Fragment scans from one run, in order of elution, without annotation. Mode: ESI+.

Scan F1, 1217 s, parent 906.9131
| m/z | int |
| :-: | :-: |
| 158.9777 | 133 |
| 216.9410 | 40 |
| 226.9727 | 999 |
| 294.9624 | 95 |
| 362.9604 | 464 |
| 430.9535 | 450 |
| 498.9494 | 187 |
| 566.9423 | 95 |
| 634.9321 | 45 |

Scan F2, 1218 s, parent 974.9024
| m/z | int |
| :-: | :-: |
| 158.9797 | 107 |
| 200.9743 | 60 |
| 226.9725 | 999 |
| 294.9684 | 173 |
| 362.9613 | 859 |
| 363.9670 | 55 |
| 430.9536 | 731 |
| 431.9585 | 80 |
| 498.9472 | 217 |
| 566.9430 | 231 |
| 634.9409 | 111 |
| 702.9399 | 88 |

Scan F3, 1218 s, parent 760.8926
| m/z | int |
| :-: | :-: |
| 158.9762 | 192 |
| 200.9671 | 44 |
| 216.9415 | 416 |
| 218.9390 | 137 |
| 226.9719 | 999 |
| 227.9809 | 65 |
| 352.9328 | 218 |
| 354.9285 | 79 |
| 362.9591 | 54 |
| 409.1991 | 50 |
| 420.9301 | 137 |
| 421.9384 | 42 |
| 422.9206 | 60 |
| 430.9495 | 70 |
| 488.9296 | 74 |
| 691.5618 | 41 |
| 692.5856 | 43 |
| 758.0760 | 47 |

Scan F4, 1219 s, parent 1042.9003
| m/z | int |
| :-: | :-: |
| 158.9814 | 116 |
| 200.9714 | 41 |
| 226.9727 | 999 |
| 362.9606 | 494 |
| 363.9716 | 63 |
| 420.9212 | 51 |
| 430.9538 | 621 |
| 431.9539 | 42 |
| 498.9511 | 375 |
| 513.2634 | 48 |
| 566.9448 | 351 |
| 567.9335 | 42 |
| 568.9411 | 40 |
| 634.9385 | 233 |
| 702.9288 | 131 |
| 770.9312 | 90 |
| 838.9261 | 58 |

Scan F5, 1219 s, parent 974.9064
| m/z | int |
| :-: | :-: |
| 158.9797 | 147 |
| 226.9721 | 999 |
| 294.9683 | 69 |
| 362.9576 | 610 |
| 430.9551 | 702 |
| 498.9482 | 214 |
| 566.9444 | 231 |
| 634.9410 | 108 |
| 702.9265 | 65 |

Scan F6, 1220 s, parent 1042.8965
| m/z | int |
| :-: | :-: |
| 158.9770 | 139 |
| 200.9702 | 70 |
| 226.9725 | 748 |
| 242.9480 | 80 |
| 294.9759 | 105 |
| 362.9588 | 347 |
| 430.8956 | 59 |
| 430.9536 | 939 |
| 431.9586 | 105 |
| 498.9497 | 819 |
| 566.9446 | 999 |
| 634.9307 | 834 |
| 635.9440 | 73 |
| 702.9264 | 577 |
| 703.9319 | 61 |
| 770.9149 | 591 |
| 838.9167 | 233 |
| 908.9260 | 57 |

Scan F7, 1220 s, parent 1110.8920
| m/z | int |
| :-: | :-: |
| 158.9810 | 130 |
| 226.9736 | 680 |
| 294.9659 | 93 |
| 362.9636 | 673 |
| 363.9543 | 58 |
| 430.9562 | 999 |
| 431.9659 | 144 |
| 498.9437 | 438 |
| 499.9397 | 62 |
| 514.9448 | 56 |
| 566.9409 | 638 |
| 608.9212 | 55 |
| 634.9326 | 444 |
| 702.9330 | 444 |
| 770.9264 | 232 |
| 838.9151 | 141 |
| 839.9270 | 75 |
| 906.9012 | 54 |

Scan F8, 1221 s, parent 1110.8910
| m/z | int |
| :-: | :-: |
| 158.9792 | 182 |
| 226.9735 | 715 |
| 242.9479 | 100 |
| 267.0065 | 43 |
| 294.9714 | 114 |
| 362.9596 | 598 |
| 422.9377 | 57 |
| 430.9556 | 999 |
| 431.9663 | 53 |
| 432.9547 | 46 |
| 498.9448 | 498 |
| 566.9428 | 523 |
| 567.9442 | 73 |
| 634.9384 | 321 |
| 702.9290 | 319 |
| 770.9212 | 149 |
| 771.9327 | 91 |
| 838.9402 | 57 |

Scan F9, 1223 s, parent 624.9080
| m/z | int |
| :-: | :-: |
| 158.9806 | 45 |
| 216.9456 | 68 |
| 226.9739 | 123 |
| 478.0286 | 46 |
| 540.0552 | 114 |
| 558.0682 | 45 |
| 622.0875 | 999 |
| 623.0934 | 197 |

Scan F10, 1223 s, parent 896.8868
| m/z | int |
| :-: | :-: |
| 158.9815 | 63 |
| 200.0479 | 52 |
| 216.9420 | 191 |
| 226.9721 | 999 |
| 282.9987 | 51 |
| 352.9301 | 241 |
| 362.9584 | 183 |
| 410.1648 | 64 |
| 420.9222 | 302 |
| 430.9492 | 210 |
| 431.9557 | 55 |
| 451.0308 | 49 |
| 472.9506 | 61 |
| 488.9264 | 254 |
| 489.0916 | 49 |
| 556.9070 | 108 |
| 566.9734 | 60 |
| 624.9047 | 98 |

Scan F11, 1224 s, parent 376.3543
| m/z | int |
| :-: | :-: |
| 175.0485 | 202 |
| 175.1008 | 57 |
| 180.0879 | 59 |
| 193.0707 | 68 |
| 220.2263 | 58 |
| 228.2180 | 65 |
| 229.0351 | 61 |
| 242.9535 | 148 |
| 256.2525 | 52 |
| 291.1972 | 91 |
| 334.2490 | 67 |
| 374.3364 | 502 |
| 376.3509 | 999 |

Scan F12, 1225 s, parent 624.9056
| m/z | int |
| :-: | :-: |
| 158.9792 | 48 |
| 216.9430 | 47 |
| 226.9728 | 94 |
| 540.0568 | 129 |
| 622.0867 | 999 |
| 623.0884 | 201 |

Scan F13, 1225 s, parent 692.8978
| m/z | int |
| :-: | :-: |
| 121.1108 | 62 |
| 158.9776 | 235 |
| 200.9716 | 115 |
| 216.9407 | 608 |
| 218.9418 | 121 |
| 226.9717 | 999 |
| 237.2482 | 65 |
| 239.2581 | 76 |
| 280.2893 | 65 |
| 311.2808 | 59 |
| 313.3130 | 61 |
| 352.9294 | 81 |
| 354.9218 | 83 |
| 420.9265 | 86 |
| 422.9193 | 81 |
| 549.5414 | 657 |
| 550.5475 | 268 |
| 690.5139 | 66 |

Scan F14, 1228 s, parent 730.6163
| m/z | int |
| :-: | :-: |
| 140.0763 | 70 |
| 149.1494 | 65 |
| 164.0229 | 76 |
| 294.3033 | 78 |
| 333.1714 | 46 |
| 564.5553 | 60 |
| 585.5483 | 56 |
| 586.5441 | 62 |
| 589.5771 | 999 |
| 590.5753 | 464 |
| 591.5939 | 142 |
| 592.5785 | 50 |

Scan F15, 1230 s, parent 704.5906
| m/z | int |
| :-: | :-: |
| 95.0933 | 64 |
| 109.1113 | 80 |
| 135.1304 | 43 |
| 149.1423 | 42 |
| 176.0881 | 49 |
| 201.1365 | 52 |
| 217.1403 | 42 |
| 251.2600 | 53 |
| 266.0331 | 42 |
| 294.3056 | 44 |
| 313.3009 | 69 |
| 325.3026 | 78 |
| 430.9472 | 48 |
| 563.5539 | 999 |
| 564.5594 | 487 |
| 565.5712 | 211 |
| 566.5346 | 46 |
| 646.3477 | 51 |

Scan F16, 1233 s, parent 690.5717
| m/z | int |
| :-: | :-: |
| 95.0969 | 245 |
| 111.0930 | 60 |
| 129.1153 | 72 |
| 133.0527 | 68 |
| 135.1260 | 71 |
| 219.2393 | 61 |
| 237.2492 | 139 |
| 239.2586 | 172 |
| 324.9908 | 65 |
| 359.0112 | 58 |
| 397.2454 | 58 |
| 532.0341 | 87 |
| 547.5162 | 76 |
| 549.5452 | 999 |
| 550.5399 | 535 |
| 551.5287 | 115 |
| 674.3280 | 61 |
| 688.4269 | 60 |

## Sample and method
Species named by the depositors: Colostethus panamansis
MS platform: maXis
Medium: R2A broth
Setting: ventral skin
Extract: ethyl acetate
Title: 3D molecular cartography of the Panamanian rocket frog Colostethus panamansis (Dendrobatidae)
